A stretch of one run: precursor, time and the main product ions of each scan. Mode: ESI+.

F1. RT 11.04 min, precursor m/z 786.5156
184.0737 ... 100
113.8385 ... 13
580.5072 ... 12
114.0341 ... 12
156.1900 ... 11
179.9515 ... 11
133.9812 ... 11
494.8962 ... 11
247.0980 ... 11
147.0067 ... 10
210.7936 ... 10
360.7416 ... 10

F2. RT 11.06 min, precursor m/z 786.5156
568.2614 ... 100
350.1638 ... 54
768.4577 ... 25
769.4762 ... 24
726.6201 ... 24
727.6089 ... 22
728.5340 ... 20
701.3510 ... 19
433.5082 ... 17
629.5613 ... 15
723.5070 ... 13
219.1513 ... 11
668.2700 ... 10
504.9607 ... 10
730.4144 ... 10
630.5532 ... 9
480.3310 ... 8
481.4788 ... 7
750.1768 ... 7
502.2115 ... 6
310.2491 ... 6
716.7758 ... 5

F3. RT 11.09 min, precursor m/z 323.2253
305.1916 ... 100
287.3107 ... 26
306.3019 ... 20
263.1999 ... 12
265.0808 ... 10
281.2472 ... 9
182.2007 ... 9
154.0486 ... 6
123.1603 ... 6
266.1532 ... 5
247.2072 ... 5
151.1864 ... 5

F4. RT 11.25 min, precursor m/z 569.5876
285.2976 ... 100
286.2932 ... 54
284.2593 ... 52
551.4410 ... 3
477.4827 ... 2

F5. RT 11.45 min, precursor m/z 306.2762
289.2135 ... 100
248.0895 ... 83
221.0720 ... 71
288.0723 ... 32
249.0134 ... 21
90.0970 ... 20
224.7668 ... 19
246.2130 ... 18
121.1093 ... 16
243.1269 ... 16
246.9283 ... 14
278.1094 ... 14
139.1454 ... 12
213.1256 ... 11
264.0704 ... 11
234.2704 ... 10
81.1159 ... 10
236.2404 ... 9
270.1300 ... 8
263.0571 ... 8
235.1751 ... 8
148.1672 ... 7

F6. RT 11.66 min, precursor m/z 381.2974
363.2232 ... 100
309.2920 ... 84
291.2649 ... 38
322.9562 ... 19
321.1265 ... 17
345.3145 ... 13
273.1796 ... 13
128.9684 ... 13
307.1099 ... 12
322.3022 ... 12
111.0875 ... 10
320.1783 ... 8
323.8357 ... 8
363.9241 ... 8
207.2115 ... 8
211.0278 ... 8
327.1832 ... 7
97.0755 ... 6
219.0038 ... 5
267.3219 ... 5
151.1270 ... 5
315.3426 ... 5

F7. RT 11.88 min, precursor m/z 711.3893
626.4211 ... 100
625.4156 ... 31
133.0855 ... 23
653.3374 ... 19
597.2740 ... 12
283.1088 ... 10
177.1113 ... 8
164.9196 ... 7
374.0352 ... 6
123.9887 ... 6
406.2488 ... 6
215.7629 ... 6
210.1393 ... 6
276.9585 ... 5
217.2187 ... 5
274.0546 ... 5

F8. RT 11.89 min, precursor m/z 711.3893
653.3216 ... 100
626.5453 ... 52
625.5104 ... 50
693.2690 ... 16
667.4996 ... 13
651.3040 ... 11
694.0525 ... 9
628.8815 ... 8
650.5372 ... 5
385.4727 ... 5
613.4761 ... 5
623.3340 ... 5
459.4253 ... 5
341.3165 ... 5
629.9182 ... 4
675.5742 ... 4
457.3314 ... 4
648.6854 ... 4
570.9457 ... 4
458.7217 ... 3
591.2541 ... 3
652.2429 ... 3

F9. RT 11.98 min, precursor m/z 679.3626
662.5021 ... 100
621.3415 ... 86
679.3573 ... 72
661.3764 ... 52
500.5495 ... 22
619.3836 ... 17
620.3464 ... 17
635.2610 ... 17
643.5326 ... 15
616.2567 ... 14
560.4804 ... 12
645.3530 ... 12
618.4008 ... 8
301.1534 ... 8
594.1534 ... 8
262.3100 ... 7
518.5568 ... 7
597.2853 ... 6
548.3946 ... 6
653.3510 ... 6
623.2107 ... 5
413.3471 ... 5

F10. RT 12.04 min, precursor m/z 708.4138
622.3369 ... 100
621.3259 ... 49
690.0850 ... 10
588.5857 ... 9
626.5833 ... 8
673.3055 ... 7
663.3746 ... 7
691.2992 ... 6
623.3719 ... 5
614.1454 ... 4
368.9943 ... 4
587.4870 ... 4
666.1665 ... 4
678.3383 ... 3
648.2625 ... 3
469.1931 ... 3
416.3099 ... 3
183.0642 ... 3
351.3027 ... 2
605.3027 ... 2

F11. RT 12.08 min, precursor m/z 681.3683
622.3241 ... 100
621.3223 ... 36
639.3890 ... 23
500.4660 ... 14
623.3485 ... 14
625.3878 ... 12
283.3504 ... 4
501.5406 ... 4
519.6896 ... 4
548.1198 ... 4
663.4686 ... 4
672.0514 ... 3
673.0316 ... 3
648.4681 ... 3
541.5277 ... 3
651.0844 ... 3
394.0694 ... 3
569.1959 ... 3
517.4200 ... 3
633.3493 ... 3
333.2530 ... 2
481.6741 ... 2

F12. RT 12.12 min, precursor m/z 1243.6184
622.3546 ... 100
621.3177 ... 74
623.3868 ... 62
434.2292 ... 5
510.2684 ... 3
566.2808 ... 3
433.3082 ... 3
453.2936 ... 2

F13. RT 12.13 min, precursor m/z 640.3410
623.5236 ... 100
584.3204 ... 34
434.1897 ... 17
622.5110 ... 8
433.1717 ... 7
583.1514 ... 5
371.2877 ... 5
387.1719 ... 4
388.1145 ... 3
566.2538 ... 3
528.3320 ... 3

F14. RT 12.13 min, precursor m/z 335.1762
279.1309 ... 100
243.1928 ... 41
271.1720 ... 41
223.0715 ... 25
277.1405 ... 10
215.1594 ... 9
281.1491 ... 8
213.1555 ... 7
205.0436 ... 5
305.1915 ... 3
193.0250 ... 3
283.2456 ... 2
231.1465 ... 2
248.9581 ... 2

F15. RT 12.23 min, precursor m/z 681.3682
622.2993 ... 100
621.1441 ... 57
500.4861 ... 38
262.2818 ... 37
623.2609 ... 36
596.1573 ... 29
501.4890 ... 29
663.5195 ... 29
672.9871 ... 28
518.3468 ... 23
671.9597 ... 19
662.6536 ... 17
546.9531 ... 16
519.5511 ... 12
381.2734 ... 11
548.3448 ... 10
599.3940 ... 10
639.3802 ... 10
640.5884 ... 9
654.0425 ... 8
583.0461 ... 8
578.8008 ... 8

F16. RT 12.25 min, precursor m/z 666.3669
621.3098 ... 100
509.1855 ... 39
565.2478 ... 13
335.1773 ... 10
279.1145 ... 8
453.1224 ... 8
271.2057 ... 7
433.1540 ... 6
223.0521 ... 4
215.1433 ... 3

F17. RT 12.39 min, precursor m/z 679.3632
662.4108 ... 100
661.4360 ... 63
621.5245 ... 42
619.3835 ... 25
597.2394 ... 14
635.1030 ... 10
620.3883 ... 9
593.8472 ... 8
660.3704 ... 7
605.2192 ... 6
633.4539 ... 5
556.4551 ... 5
574.2783 ... 4
474.7489 ... 4
448.4448 ... 4
644.4624 ... 3
592.6509 ... 3
652.7907 ... 3
594.5701 ... 3
582.9730 ... 3
379.1855 ... 3
491.2129 ... 3

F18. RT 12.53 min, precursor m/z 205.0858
187.0304 ... 100
205.0858 ... 62
164.9205 ... 50
142.0781 ... 32
141.0688 ... 30
178.9615 ... 27
187.9512 ... 22
121.0336 ... 20
90.0332 ... 19

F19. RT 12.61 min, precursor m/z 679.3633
662.4879 ... 100
661.4911 ... 55
621.3837 ... 40
619.3434 ... 25
660.8522 ... 17
593.7571 ... 13
594.5393 ... 12
620.6096 ... 11
597.0035 ... 8
643.0462 ... 8
421.4221 ... 6
635.0256 ... 6
618.4643 ... 5
667.7783 ... 5
561.3078 ... 5
559.4439 ... 5
539.1193 ... 4
291.1557 ... 4
644.1223 ... 4
364.6851 ... 4
592.2767 ... 3
443.1001 ... 3

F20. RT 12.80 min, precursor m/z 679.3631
662.4282 ... 100
661.3853 ... 86
619.4143 ... 20
621.4396 ... 20
620.6341 ... 11
596.9003 ... 9
535.1171 ... 8
593.9547 ... 6
634.9995 ... 6
643.2473 ... 6
594.7206 ... 6
618.7095 ... 5
561.1749 ... 4
651.5430 ... 4
574.4568 ... 3
177.1340 ... 3
633.3951 ... 3
336.1321 ... 3
567.2497 ... 3
509.4200 ... 2
211.0158 ... 2
335.3516 ... 2

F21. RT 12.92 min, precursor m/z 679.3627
661.4327 ... 100
662.4675 ... 91
621.4269 ... 38
619.4923 ... 20
594.1403 ... 13
620.6592 ... 9
594.9260 ... 9
597.1075 ... 7
642.9788 ... 6
618.8203 ... 4
635.8771 ... 4
536.3056 ... 4
563.2480 ... 3
591.1537 ... 3
574.2879 ... 3
382.4129 ... 3
509.7796 ... 3
597.9713 ... 3
617.4810 ... 3
529.2869 ... 3
578.5441 ... 2
505.0449 ... 2

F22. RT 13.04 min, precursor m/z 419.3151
275.0435 ... 100
127.0610 ... 82
293.1273 ... 40
85.0817 ... 28
149.0162 ... 7
261.1757 ... 7
113.0574 ... 6
289.1223 ... 6
141.1223 ... 6
401.3175 ... 5
307.2108 ... 2
279.2285 ... 2

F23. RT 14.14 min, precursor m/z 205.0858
164.9200 ... 100
205.0862 ... 80

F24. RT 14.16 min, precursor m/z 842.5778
757.3876 ... 100
782.2198 ... 46
722.5703 ... 42
783.4223 ... 41
784.5643 ... 36
824.6238 ... 28
806.8235 ... 24
489.5873 ... 21
758.2542 ... 21
823.6437 ... 19
785.4718 ... 16
717.0832 ... 13
825.4517 ... 13
672.6916 ... 12
698.7969 ... 11
787.5148 ... 11
799.2856 ... 10
798.0158 ... 10
623.3298 ... 9
820.7821 ... 8
727.2910 ... 8
658.5399 ... 7

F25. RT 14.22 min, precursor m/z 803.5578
219.1134 ... 100
220.1403 ... 88
786.6299 ... 38
786.0143 ... 34
221.1423 ... 16
730.4715 ... 15
203.1653 ... 8
561.1113 ... 5
729.2396 ... 4
204.0660 ... 4
784.2714 ... 3
505.1028 ... 3
784.9872 ... 3
618.2191 ... 3
562.2514 ... 3

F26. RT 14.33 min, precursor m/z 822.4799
604.2673 ... 100
822.4919 ... 48
766.4556 ... 39
386.0826 ... 15
763.5101 ... 13
518.3151 ... 10
804.5016 ... 9
762.4806 ... 6
805.5657 ... 6
737.4166 ... 4
786.2534 ... 4
760.2852 ... 3
765.5706 ... 3
548.1683 ... 2
300.0885 ... 2
740.3658 ... 2

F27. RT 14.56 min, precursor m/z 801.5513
184.0733 ... 100
500.4427 ... 16
146.9816 ... 11
185.0767 ... 6
624.4276 ... 6
558.4927 ... 6
618.4493 ... 5
498.5196 ... 5
349.6880 ... 4
128.9538 ... 4
486.9488 ... 4
466.1295 ... 4
434.1920 ... 4
311.6754 ... 3
489.8731 ... 3
594.6891 ... 3

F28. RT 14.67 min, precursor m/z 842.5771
757.4860 ... 100
824.6497 ... 43
782.5383 ... 42
722.6098 ... 36
781.7818 ... 35
784.5795 ... 35
741.7361 ... 31
797.6752 ... 25
824.0429 ... 20
659.5538 ... 18
776.6099 ... 17
779.4748 ... 16
768.5745 ... 15
747.7286 ... 14
699.3236 ... 14
798.5936 ... 13
766.7561 ... 13
793.0083 ... 13
683.7329 ... 11
562.5796 ... 11
723.4470 ... 11
825.5336 ... 11

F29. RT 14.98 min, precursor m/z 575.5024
575.4973 ... 100
319.2588 ... 35
263.1993 ... 30
239.1912 ... 19
501.4610 ... 11
245.1956 ... 8
163.1165 ... 6
175.1328 ... 5
149.1025 ... 4
123.0776 ... 4
135.0589 ... 4
519.4703 ... 4
313.2509 ... 4
177.2045 ... 4
189.1613 ... 3
161.1728 ... 3
221.1585 ... 3
137.1061 ... 3
301.2155 ... 3
133.0787 ... 3
151.1144 ... 3
121.1470 ... 2

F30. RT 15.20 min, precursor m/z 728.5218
184.0186 ... 100
711.6663 ... 13
643.2796 ... 4
710.7664 ... 3
644.2331 ... 2

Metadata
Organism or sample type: Homo sapiens
Study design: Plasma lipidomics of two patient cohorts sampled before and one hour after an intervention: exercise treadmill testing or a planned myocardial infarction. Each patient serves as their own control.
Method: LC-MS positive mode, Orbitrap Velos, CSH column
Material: plasma
Extract: modified Folch chloroform/methanol
Study: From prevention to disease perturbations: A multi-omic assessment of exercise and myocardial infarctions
